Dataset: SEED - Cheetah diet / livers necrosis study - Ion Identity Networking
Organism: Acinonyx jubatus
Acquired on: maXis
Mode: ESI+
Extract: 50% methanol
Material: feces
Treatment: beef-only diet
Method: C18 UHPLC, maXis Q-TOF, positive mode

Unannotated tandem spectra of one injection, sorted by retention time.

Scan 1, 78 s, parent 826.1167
146.0588:2 188.0705:26 189.0740:5 205.0974:13 622.0286:100 623.0305:14 624.0364:3

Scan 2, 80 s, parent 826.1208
188.0701:35 189.0775:3 205.0991:17 206.1086:3 622.0302:100 623.0290:18 624.0243:3

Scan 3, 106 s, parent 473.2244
70.0670:9 116.0722:23 171.0748:7 195.0780:58 196.0779:12 215.1315:4 223.0711:100 224.0739:11 247.1051:5 294.1445:16 322.1388:11

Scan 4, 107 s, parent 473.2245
116.0726:19 122.0598:5 128.0699:5 161.0712:10 179.0842:8 195.0755:49 196.0797:18 213.0879:5 223.0725:100 224.0746:12 232.1429:6 247.1113:11 294.1476:15 322.1402:11

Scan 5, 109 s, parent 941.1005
320.0793:100 321.0810:13 322.0790:4 644.0081:39 645.0192:7

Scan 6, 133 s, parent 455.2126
96.0436:6 116.0699:23 161.0744:9 171.0760:17 179.0853:7 189.0860:6 195.0757:49 213.0883:6 223.0722:100 224.0761:16 232.1480:7 286.1402:10 294.1446:16 438.1957:7

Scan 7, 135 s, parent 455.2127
84.0471:5 116.0691:12 167.0779:5 171.0733:11 189.0854:8 195.0762:100 196.0781:6 213.1222:4 223.0716:88 224.0717:14 260.1435:4 268.1245:8 294.1455:15 322.1418:6

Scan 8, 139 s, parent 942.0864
159.0278:100 160.0303:8 186.0744:3 265.0973:3 321.0627:94 322.0659:20 323.0588:7 644.0135:2

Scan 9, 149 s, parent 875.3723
213.0870:34 216.0959:28 326.1689:14 331.1229:13 428.1389:15 431.2155:78 432.2166:22 445.1710:41 545.2556:20 657.2509:15 753.3099:19 770.3282:34 858.3547:17 875.3739:100

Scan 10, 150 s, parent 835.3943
138.0557:9 155.0803:10 204.0896:9 250.1208:6 414.1989:7 422.2064:8 511.2511:37 512.2663:6 568.2661:8 592.2765:10 681.3024:6 681.3350:6 749.8320:5 835.3925:100

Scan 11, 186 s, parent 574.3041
70.0660:15 116.0729:16 126.0552:8 159.0882:10 173.0905:8 173.1299:10 177.0540:100 178.0569:9 183.1519:7 217.1169:15 309.0926:8 314.1725:16 565.2998:18 566.2985:9

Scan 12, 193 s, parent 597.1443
147.0434:14 157.0969:5 173.0915:6 175.0390:46 176.0447:7 181.0496:14 185.1637:5 187.1085:11 207.0652:100 208.0670:10 211.1444:8 212.1041:6 215.1392:6 296.1952:7

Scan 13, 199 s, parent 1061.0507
70.0661:6 145.0588:5 159.0900:6 187.1078:100 188.1134:13 989.0329:5 1059.5276:5 1061.0394:16

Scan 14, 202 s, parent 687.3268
104.0530:18 159.0584:33 189.0697:12 206.1194:38 231.1704:21 234.1125:24 261.1231:16 267.1166:31 268.1181:9 288.1369:16 293.0954:100 294.0970:20 392.1643:29 541.2711:11

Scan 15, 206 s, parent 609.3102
84.0808:6 129.1011:6 136.0749:6 145.0616:7 165.0912:6 173.0928:10 199.1808:6 217.1177:11 227.1775:8 229.1519:8 298.2112:8 437.2209:6 563.1428:6 609.3089:100

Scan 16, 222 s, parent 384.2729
70.0643:6 99.0448:6 120.0806:6 124.0770:13 180.1021:100 181.1043:16 192.1003:6 258.1375:18 260.1279:12 303.1682:7

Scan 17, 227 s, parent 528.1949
180.1031:7 196.9432:5 214.9527:5 402.1764:8 409.1413:5 427.1490:6 469.1571:5 487.1677:46 488.1728:11 489.1740:5 505.1787:100 506.1833:24 507.1754:6 523.1898:8

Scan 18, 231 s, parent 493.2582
85.0270:12 126.0224:18 142.9390:100 161.1330:17 165.0921:8 166.0846:8 206.0803:9 207.1345:23 208.0942:8 301.1096:8 352.1035:9 368.2492:23 371.2222:14 493.2574:29

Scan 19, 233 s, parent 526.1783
351.1657:4 369.1745:6 387.1851:14 405.1942:11 406.2026:4 423.2048:5 467.1400:5 485.1528:57 486.1540:16 487.1494:7 503.1631:100 504.1659:25 505.1656:9 521.1711:5

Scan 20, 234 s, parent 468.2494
177.0552:2 225.1400:4 241.1276:3 270.1349:2 271.1433:6 283.1461:3 285.1587:27 286.1627:5 343.1660:21 344.1727:100 345.1764:29 346.1764:3 466.2893:3 468.2457:11

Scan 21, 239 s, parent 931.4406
229.1556:61 328.1129:53 329.1187:13 376.2207:18 443.1384:15 447.1897:31 475.1821:43 476.1874:14 556.2268:12 590.2150:22 675.2968:15 703.2941:100 704.2968:32 931.4351:33

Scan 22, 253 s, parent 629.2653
180.1020:14 343.1655:61 344.1656:18 381.1141:40 383.1234:12 399.1235:60 400.1225:17 401.1359:22 505.1821:21 506.1955:66 507.1966:21 524.2044:24 622.0287:13 629.2681:100

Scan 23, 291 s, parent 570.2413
355.2640:21 356.2675:10 393.2099:25 411.2206:32 412.2255:8 429.2346:26 447.2420:19 465.2554:10 491.1785:11 509.1867:23 527.1984:100 528.2013:24 545.2093:51 546.2109:14

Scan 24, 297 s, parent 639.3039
223.1079:16 301.1559:70 302.1601:13 328.1436:12 329.1516:19 371.1613:11 413.1734:18 429.1658:100 430.1682:27 431.1814:74 432.1860:17 516.2346:54 517.2383:15 639.3018:39

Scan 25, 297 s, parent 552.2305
393.2117:75 394.2145:16 395.2272:20 411.2220:100 412.2254:22 413.2343:33 429.2336:45 431.2464:10 491.1736:28 493.1900:27 509.1890:39 510.1892:13 511.2032:12 527.1994:28

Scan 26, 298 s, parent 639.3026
124.0747:11 301.1544:100 302.1591:23 303.1346:13 328.1424:16 329.1505:26 413.1726:19 429.1660:83 430.1722:22 431.1804:63 432.1862:20 516.2340:42 517.2364:17 639.3044:24

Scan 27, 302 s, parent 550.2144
393.2079:12 411.2229:44 412.2227:11 429.2310:41 430.2341:8 447.2425:69 448.2448:20 509.1903:39 510.1918:12 527.2011:100 528.1999:32 529.1990:9 545.2084:34 546.2112:10

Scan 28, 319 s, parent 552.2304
357.2807:22 395.2259:67 396.2291:17 413.2373:89 414.2402:22 431.2484:33 493.1935:69 494.1963:28 511.2038:100 512.2086:30 513.2038:12 529.2147:73 530.2182:23 547.2231:16

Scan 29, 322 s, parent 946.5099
141.0182:6 147.0649:3 203.1795:5 339.2675:8 357.2793:100 358.2822:24 359.2857:4 375.2904:6 405.3530:3 423.3622:22 424.3661:9 441.3729:24 442.3762:9 599.3963:4

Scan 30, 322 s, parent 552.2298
357.2799:11 395.2256:77 396.2258:19 413.2364:100 414.2386:25 431.2471:35 493.1934:78 494.1974:21 511.2041:98 512.2076:31 513.2068:8 529.2139:86 530.2179:25 547.2241:26
